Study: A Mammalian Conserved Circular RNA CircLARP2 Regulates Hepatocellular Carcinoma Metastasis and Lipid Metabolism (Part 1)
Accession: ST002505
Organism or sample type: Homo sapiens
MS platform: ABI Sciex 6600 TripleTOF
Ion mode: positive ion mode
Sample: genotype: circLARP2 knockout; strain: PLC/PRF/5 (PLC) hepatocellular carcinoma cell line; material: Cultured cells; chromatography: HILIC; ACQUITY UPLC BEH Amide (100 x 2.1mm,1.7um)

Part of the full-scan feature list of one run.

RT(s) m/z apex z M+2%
523 664.5258 7.0e7 1 10
525 718.5359 9.3e8 1 10
525 806.5671 3.3e8 1 69
525 758.5584 6.2e7 - -
525 740.5181 4.4e7 1 9
526 719.5691 8.9e7 1 11
530 768.5517 6.3e7 1 14
530 834.5835 5.5e7 1 11
530 1087.6838 1.1e8 1 23
535 744.5515 5.3e8 1 12
535 782.5671 2.8e8 1 14
535 690.5410 5.4e7 - -
537 1046.6573 9.1e7 1 18
537 1024.6754 7.9e7 1 22
537 1006.6649 3.2e7 1 19
538 794.5648 6.7e7 1 15
538 738.5051 5.1e7 1 -
540 776.5555 3.3e7 1 17
541 730.5360 2.9e8 1 -
542 339.2886 3.6e7 1 3
543 764.5205 6.6e7 1 -
544 601.5177 7.7e7 1 9
544 828.5494 5.6e7 1 14
545 651.5328 6.6e7 1 12
546 806.5667 3.8e9 1 15
546 1612.1290 8.9e7 1 56
546 627.5334 5.9e7 1 11
547 764.5567 2.8e8 1 14
547 1509.1344 1.6e8 1 47
549 770.5670 8.8e7 1 -
549 725.5548 7.5e7 1 9
550 703.5727 6.3e9 1 11
550 1406.1393 3.0e8 1 42
550 1535.1505 4.4e7 1 53
552 1409.1001 2.1e8 1 41
553 1538.1122 5.5e7 1 50
554 832.5826 9.8e8 1 16
554 706.5360 3.9e9 1 10
554 1412.0630 1.8e8 1 42
554 790.5727 1.0e8 1 -
554 862.6231 4.6e7 1 -
554 728.5189 4.1e7 1 -
557 1438.0809 1.5e8 1 45
557 836.5419 1.1e8 1 16
557 577.5177 5.2e7 1 8
557 776.5778 4.0e7 1 -
557 1435.1205 3.6e7 1 37
557 651.5327 3.6e7 1 -
558 754.5341 3.6e7 1 -
559 603.5333 8.8e7 1 12
560 766.5726 1.4e8 1 12
560 730.5927 5.6e7 1 -
562 732.5514 9.2e9 1 11
562 1464.0971 5.4e8 1 41
562 627.5331 2.9e8 1 10
562 729.5883 1.1e8 - -
562 904.5884 6.4e7 1 -
562 887.5612 4.8e7 1 16
564 792.5881 7.1e7 1 -
566 1514.1133 8.1e7 1 -
566 782.5671 1.2e9 1 14
566 1491.1166 2.1e8 - -
567 764.5204 1.4e8 1 12
567 1490.1133 2.4e8 - -
567 1492.1200 1.1e8 - -
567 1540.1291 7.4e7 1 48
567 623.5023 3.5e7 1 13
568 1516.1277 1.6e8 - -
569 1518.1355 7.2e7 1 -
571 1517.1317 1.4e8 - -
571 1566.1449 4.5e7 1 59
571 758.5670 5.2e9 1 12
571 808.5828 8.7e8 1 14
571 577.5176 8.7e7 1 8
571 1493.1226 3.6e7 - -
572 790.5357 2.2e8 1 12
572 722.5101 1.2e8 1 11
572 762.5260 5.6e7 1 -
572 649.5174 4.9e7 1 -
574 834.5986 1.4e8 1 -
575 1522.1170 4.1e7 1 53
577 790.5722 1.1e9 1 15
577 720.5520 3.1e8 1 12
577 1548.1349 7.9e7 1 55
578 705.5887 6.7e8 1 -
580 540.5339 1.1e8 1 8
580 682.5601 9.2e7 1 13
580 700.5704 6.8e7 1 12
580 520.5078 4.3e7 1 -
580 1574.1503 3.4e7 1 -
581 816.5880 5.9e8 1 -
581 1542.1447 6.8e7 - -
583 549.4865 9.4e7 - -
583 1543.1484 7.3e7 1 15
583 820.5819 4.6e7 1 -
585 784.5827 3.2e9 1 14
585 690.5055 2.0e8 1 9
585 603.5332 8.8e7 1 9
585 770.5674 7.8e7 1 -
585 1568.1603 4.9e7 1 44
585 550.4899 3.9e7 1 -
585 846.5982 3.2e7 1 -
586 740.5207 3.2e8 1 12
586 599.5021 9.8e7 1 9
587 690.5411 8.9e8 1 -
590 792.5878 1.7e9 1 14
590 720.5518 7.5e8 1 11
590 716.5205 2.8e8 1 11
590 717.5891 1.7e8 1 10
590 796.5820 6.4e7 1 16
591 575.5021 1.1e8 1 -
591 629.5489 7.4e7 1 14
592 818.6035 9.5e8 1 17
592 834.5986 1.9e8 1 17
592 625.5175 1.2e8 1 11
592 766.5360 4.5e8 1 13
592 808.5831 2.1e8 1 -
592 1194.8152 1.3e8 1 31
595 716.5564 1.2e9 1 -
595 860.6143 7.5e7 1 18
596 766.5723 9.1e8 1 15
596 1462.1202 4.0e7 1 -
596 1512.1344 4.0e7 1 44
596 1530.1452 4.0e7 1 55
598 746.5670 3.5e9 1 11
598 692.5570 7.4e8 1 11
598 1492.1291 7.5e7 1 -
598 1494.0829 5.2e7 1 -
599 1496.0370 7.3e7 1 46
600 748.5253 1.3e9 1 12
600 607.5070 1.0e8 1 12
600 385.2726 4.5e7 1 -
600 804.5876 4.3e7 1 -
602 796.5810 3.6e7 1 -
604 772.5826 1.7e9 1 14
604 774.5409 3.9e8 1 16
604 822.5981 3.3e7 1 17
605 742.5357 1.2e8 1 11
605 601.5177 3.6e7 1 -
606 1490.1513 4.5e7 1 -
607 718.5723 2.3e9 1 11
607 1436.1369 5.3e7 1 32
609 768.5878 1.2e9 1 13
610 742.5721 4.1e8 1 -
610 704.5565 1.0e8 1 -
610 1486.1552 3.3e7 1 -
610 766.5357 9.3e7 1 -
610 1512.1702 3.2e7 1 66
612 751.5443 3.7e7 1 -
613 794.6034 1.1e9 1 14
613 804.5879 7.0e7 1 -
613 906.6046 4.5e7 1 16
613 629.5488 2.9e8 1 11
613 889.5775 3.2e7 1 20
615 820.6192 2.3e8 1 15
615 754.5724 3.2e7 1 -
617 834.5983 8.1e8 1 -
617 798.5986 1.6e8 1 12
619 724.5254 8.8e8 1 12
619 784.5828 7.5e8 1 14
619 860.6142 1.8e8 1 -
619 674.5102 1.3e8 1 10
619 780.5881 6.6e7 1 18
619 704.5206 4.7e7 1 -
620 706.5723 1.9e8 1 11
620 818.6037 1.3e8 1 -
620 583.5071 7.2e7 1 10
620 1448.0442 4.1e7 1 45
621 364.2601 3.6e7 1 -
621 744.5879 9.8e8 1 11
621 810.5985 4.2e8 1 15
621 836.6114 2.2e8 - -
622 792.5881 1.6e8 1 -
622 806.6036 6.8e7 - -
622 762.5416 4.2e7 1 -
622 1474.0600 3.1e7 1 52
623 750.5411 4.1e8 1 13
623 704.5566 2.1e8 1 -
623 837.6169 1.1e8 1 6
623 609.5226 3.2e7 1 18
623 844.6192 3.2e7 1 17
624 770.6032 1.8e8 1 -
624 700.5259 3.9e7 1 -
624 807.6071 3.3e7 - -
625 734.5671 2.9e9 1 12
625 1468.1278 5.9e7 1 49
625 730.5359 3.8e7 1 -
625 731.6044 5.8e8 1 11
626 862.6297 4.3e7 1 18
626 605.5488 4.0e7 1 9
626 776.5568 3.5e7 1 15
627 1494.1438 1.8e8 1 45
628 730.5726 7.4e7 1 -
631 760.5824 1.1e10 1 13
632 1520.1598 7.6e8 1 47
634 763.5922 2.7e8 1 -
635 706.5724 3.9e7 - -
636 1546.1758 3.9e8 1 49
638 810.5986 1.4e8 1 -
638 786.5981 8.6e9 1 13
638 1572.1914 3.4e8 - -
638 792.5517 2.3e8 - -
638 1574.1981 1.8e8 - -
638 836.6141 1.0e8 1 -
638 794.5584 3.6e7 1 -
639 651.5330 6.0e7 1 11
639 793.5551 1.1e8 - -
639 790.6105 3.4e7 - -
641 1573.1947 3.4e8 - -
641 1575.2015 6.7e7 1 -
641 794.6271 8.5e7 1 -
641 605.5488 5.4e7 1 11
641 790.5575 5.2e7 - -
642 520.5076 2.9e8 1 8
642 538.5180 7.0e7 1 8
643 732.5880 2.6e8 1 9
643 264.2679 6.5e7 1 -
645 776.5571 6.1e7 1 18
646 770.6031 1.3e8 1 10
646 768.5515 5.5e7 1 -
646 818.6037 4.7e8 1 -
646 749.5866 2.9e8 - -
646 750.5414 1.4e8 1 -
646 758.6033 1.0e8 1 -
646 782.6041 3.7e7 1 -
647 1534.1764 3.2e7 1 53
648 748.5831 6.2e8 - -
649 812.6142 7.4e8 1 16
649 768.5882 2.7e8 1 -
649 631.5646 1.2e8 1 12
649 750.5893 7.5e7 1 -
652 726.5414 4.9e7 1 13
653 794.6031 1.5e8 1 -
653 718.5363 9.1e8 1 12
653 708.5097 1.4e8 1 12
653 733.6204 5.4e7 1 16
653 680.4784 5.3e7 - -
653 764.5723 5.2e7 1 -
653 736.5411 3.4e7 1 -
653 809.6524 3.2e7 1 15
654 1436.0655 5.9e7 1 45
655 577.5176 4.9e8 1 9
655 663.4518 7.9e8 1 11
655 607.3895 9.2e7 1 9
655 551.3272 3.7e7 1 -
656 1462.0828 4.8e7 1 47
657 1486.0826 5.6e7 1 89
657 768.5516 7.6e8 1 13
657 627.5331 2.2e8 1 12
659 820.6192 4.0e8 1 -
659 1512.0963 6.6e7 1 45
660 794.5669 8.7e7 1 16
660 846.6346 5.2e7 1 -
660 718.5721 2.2e9 1 -
660 744.5517 8.1e8 1 12
660 1489.0972 3.5e7 1 -
661 603.5332 3.3e8 1 11
662 796.6187 1.8e8 1 14
663 1462.1585 5.3e7 1 -
664 568.5650 6.3e7 1 11
665 1488.1724 1.2e8 1 59
666 744.5876 3.8e9 1 -
666 1518.1822 5.7e7 1 -
666 1514.1865 3.6e7 1 -
666 794.6037 2.5e8 1 -
666 822.6343 1.7e8 1 13
667 774.5984 1.3e9 1 14
667 770.6035 9.2e8 1 -
668 1464.1688 4.3e7 1 -
669 720.5879 1.9e9 1 11
669 800.6141 7.5e8 1 13
669 776.5565 4.5e8 1 -
669 1491.1888 5.9e7 - -
669 1520.2081 4.0e7 - -
672 1466.1851 8.3e7 1 39
672 752.5565 5.0e7 1 -
672 1516.1998 4.0e7 1 -
672 1521.2064 3.5e7 - -
673 726.5409 9.3e7 1 15
676 746.6032 6.4e9 1 12
676 1492.2014 2.1e8 1 48
677 1518.2167 7.2e7 - -
678 768.5856 5.2e7 1 -
679 778.5721 7.9e7 1 -
680 772.6189 1.5e9 1 12
680 796.6192 3.1e8 1 -
680 1519.2209 6.6e7 - -
683 732.5879 1.7e8 1 -
683 822.6349 1.6e8 1 16
684 826.6298 9.4e7 1 17
684 676.5256 4.8e7 1 -
684 794.5666 4.4e7 1 -
685 770.5668 7.4e7 1 -
688 812.6142 4.2e8 1 -
688 758.6036 2.2e8 1 -
688 838.6297 1.1e8 1 16
688 561.5229 1.1e8 1 -
688 732.5517 1.1e8 1 14
688 1404.0772 7.2e7 1 39
688 339.2887 5.1e7 - -
688 591.5334 4.5e7 1 10
688 364.2601 3.8e7 1 -
689 702.5412 1.1e9 1 11
689 798.6321 7.9e7 - -
689 758.5671 4.2e7 1 -
690 752.5568 2.9e8 1 15
690 846.6348 4.3e7 1 -
690 1454.0919 3.3e7 1 54
691 734.6037 3.8e8 1 11
691 1430.0922 3.2e7 1 40
692 760.6192 1.5e8 1 -
692 778.5726 1.1e8 1 14
692 864.6454 7.0e7 1 18
692 820.6192 5.2e7 1 -
693 728.5569 3.3e8 1 12
693 587.5386 3.5e7 1 -
694 762.5982 8.2e8 1 13
696 785.6515 4.0e8 1 15
696 1550.2081 3.4e7 1 41
699 759.6358 2.0e8 1 -
700 1576.2229 2.4e8 1 54
701 788.6139 7.2e9 1 13
703 814.6294 2.4e9 1 15
703 1602.2383 1.6e8 1 45
705 812.6699 2.6e8 1 -
707 811.6666 4.4e8 - -
707 810.5965 4.4e7 1 -
708 785.6516 3.1e8 1 12
708 770.5676 2.1e8 1 12
708 629.5486 6.5e7 1 13
710 798.6347 1.5e8 1 12
710 784.6191 3.9e7 - -
711 760.6194 3.0e8 1 10
711 804.5887 3.3e7 1 19
714 836.6120 5.6e7 1 -
714 548.5389 1.5e8 1 8
714 846.6350 1.2e8 1 -
714 777.6179 5.6e7 - -
714 566.5494 3.5e7 1 9
715 778.5724 4.1e7 1 -
717 776.6143 1.1e8 - -
717 822.6345 4.0e7 - -
718 840.6453 4.0e8 1 16
718 796.6193 1.5e8 1 -
718 824.6503 5.1e7 - -
720 631.5645 5.0e7 1 11
721 746.5675 1.0e9 1 12
721 605.5488 4.3e8 1 10
721 802.6300 2.8e8 1 15
721 786.6355 1.4e8 1 -
721 772.5827 1.2e8 1 16
721 1492.1289 8.6e7 1 43
721 760.5830 8.1e7 1 -
721 754.5726 4.8e7 1 -
723 787.6675 6.4e7 1 12
724 716.5565 5.1e7 1 -
724 1337.8649 3.7e7 1 31
725 761.6522 7.7e7 1 14
725 1468.9226 6.1e7 1 34
725 786.5976 3.3e7 - -
726 848.6506 2.1e8 1 -
726 866.6613 5.0e7 - -
729 799.6685 6.4e8 1 14
729 746.6038 2.9e8 1 -
731 798.6351 2.5e8 - -
731 821.6504 5.0e7 1 -
732 772.6192 1.2e9 1 -
732 828.6457 1.4e8 1 18
736 1197.7939 6.9e7 1 26
736 794.6015 6.7e7 1 -
736 1175.8118 5.3e7 1 27
736 822.6337 4.1e7 1 -
740 770.6016 6.4e7 1 -
741 748.6193 9.1e8 1 12
741 754.5726 5.6e7 1 14
741 565.5655 3.3e7 1 6
741 1171.7782 3.2e7 1 25
743 1156.7671 5.1e7 1 29
744 1134.7851 9.3e7 1 28
744 596.5962 8.4e7 1 11
744 799.6369 7.6e7 - -
744 630.6168 4.1e7 1 14
744 1116.7745 3.3e7 1 26
744 806.6039 3.8e7 1 14
746 772.5826 7.2e7 1 -
746 774.6346 1.4e9 1 13
746 1108.7695 3.7e7 1 27
747 850.6663 1.4e8 1 16
747 824.6505 1.2e8 1 -
747 796.6170 1.1e8 1 -
747 1130.7515 3.2e7 1 26
747 916.6768 3.2e7 1 -
752 704.5567 3.9e7 1 -
753 822.6324 3.9e7 1 -
755 800.6502 5.5e8 1 12
756 730.5725 4.1e8 1 11
756 826.6657 6.0e7 1 -
756 589.5541 3.9e7 1 -
757 762.6349 6.8e7 1 13
757 994.7145 6.2e7 1 19
